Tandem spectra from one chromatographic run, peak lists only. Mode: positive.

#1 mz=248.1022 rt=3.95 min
strong (>30%): 97.0106 152.0517 159.0800 161.0109 164.0566 178.0668 179.0746 187.1445 212.0693 246.1848
medium (5-30%): 111.0372 131.0863 136.0189 145.0886 146.0922 149.0534 155.0897 159.1127 163.0396 170.0578 180.0750 215.0792

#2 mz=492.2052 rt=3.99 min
strong (>30%): 151.0157 163.0756 195.0752 202.1176 220.0767 287.1608 299.1565 302.1410 303.1865 330.2120 341.1146 346.1045 372.2470 384.1640 391.3680 428.2210 446.7371 460.2803 466.2078 490.2257
medium (5-30%): 234.0982 246.0790

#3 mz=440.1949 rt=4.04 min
strong (>30%): 152.0541 166.0307 168.0467 438.2267
medium (5-30%): 97.0992 119.0745 140.0532 161.0953 161.1298 169.0547 184.0421 208.0793 209.0856 216.0816 220.0781 232.0728 293.1024 302.0857 313.1277 390.2430 404.2226 420.2141

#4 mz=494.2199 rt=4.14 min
strong (>30%): 492.2127
medium (5-30%): 105.0703 118.0734 124.0413 190.0282 288.0650 288.9187 291.1594 300.1463 321.1253 347.0312 357.1309 358.2418 374.2597 389.2173 390.2033 415.2085 436.1925 462.1326 464.1945 477.2933 491.1988

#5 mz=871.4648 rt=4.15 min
strong (>30%): 139.1137 159.9698 201.1555 262.0918 276.1670 283.1752 290.1220 304.1329 354.1962 382.1832 390.2437 400.2552 450.2302 452.1407 456.8113 458.2403 462.1711 480.2216 480.8167 481.2371 489.2660 869.4514

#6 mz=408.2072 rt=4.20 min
strong (>30%): 260.1116 356.2037 390.2069
medium (5-30%): 111.0251 156.0471 162.0349 177.0602 178.0673 179.0755 204.0852 242.0990 308.1202 331.1461 342.1892 357.2083 358.1955 370.2126 372.2033 374.2137 388.2290 389.2367 391.2143

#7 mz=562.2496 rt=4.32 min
strong (>30%): 293.2070
medium (5-30%): 97.0100 129.9690 152.0675 158.0663 183.0496 201.0521 207.1240 232.1210 266.0668 275.1932 287.1444 294.2111 327.1985 422.1686 433.2510 460.1646 479.7307 480.2238 482.2270 524.5098 560.2787

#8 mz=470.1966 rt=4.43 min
strong (>30%): 468.2244 470.2032
medium (5-30%): 151.0400 152.0506 153.0575 162.0382 168.0468 169.0541 178.0680 179.0733 338.1826 340.1012 342.1949 357.2028 370.2215 371.2211 388.2318 389.2299 434.2371 436.2010 450.2159 467.2572

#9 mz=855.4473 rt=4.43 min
strong (>30%): 855.4574
medium (5-30%): 100.0729 135.1201 145.1025 168.0500 179.0242 179.0828 218.0891 231.1018 245.1548 315.1892 414.2062 421.1359 442.1986 464.1911 466.2045 556.7276 702.4090 747.3095 825.4807 852.4479 853.4373

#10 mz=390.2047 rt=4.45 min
strong (>30%): 374.2132 390.2092
medium (5-30%): 178.0688 179.0717 233.1145 248.1080 273.1085 315.1846 340.1711 342.1883 356.2059 358.1818 359.1805 370.1813 372.1975 375.2137 388.1908 388.2286
weak (<5%): 163.0483 257.1465 318.1845 359.2259

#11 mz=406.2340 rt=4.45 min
strong (>30%): 178.0679 356.2039 388.2293 389.2341
medium (5-30%): 97.0135 111.0269 152.0528 161.0081 164.0523 167.0850 179.0735 248.1139 307.1338 338.1897 354.1786 370.2175 372.2128 386.2091 387.2209 390.2372 404.2278 406.2311

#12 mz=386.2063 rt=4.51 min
strong (>30%): 97.0130 141.0706 147.0267 158.0624 167.0863 178.0657 215.0345 242.1074 272.1062 279.1361 315.1920 358.1839 359.6746 372.1948 374.8705
medium (5-30%): 136.9789 163.0473 228.0862 257.1558 263.1576 341.0786 367.1874

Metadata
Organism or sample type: Cyanobacteria
Mass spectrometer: maXis
Preparation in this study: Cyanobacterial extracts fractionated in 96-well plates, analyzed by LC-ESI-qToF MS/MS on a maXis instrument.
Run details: method: LC-ESI-qToF MS/MS, maXis
Data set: Cyanobacteria
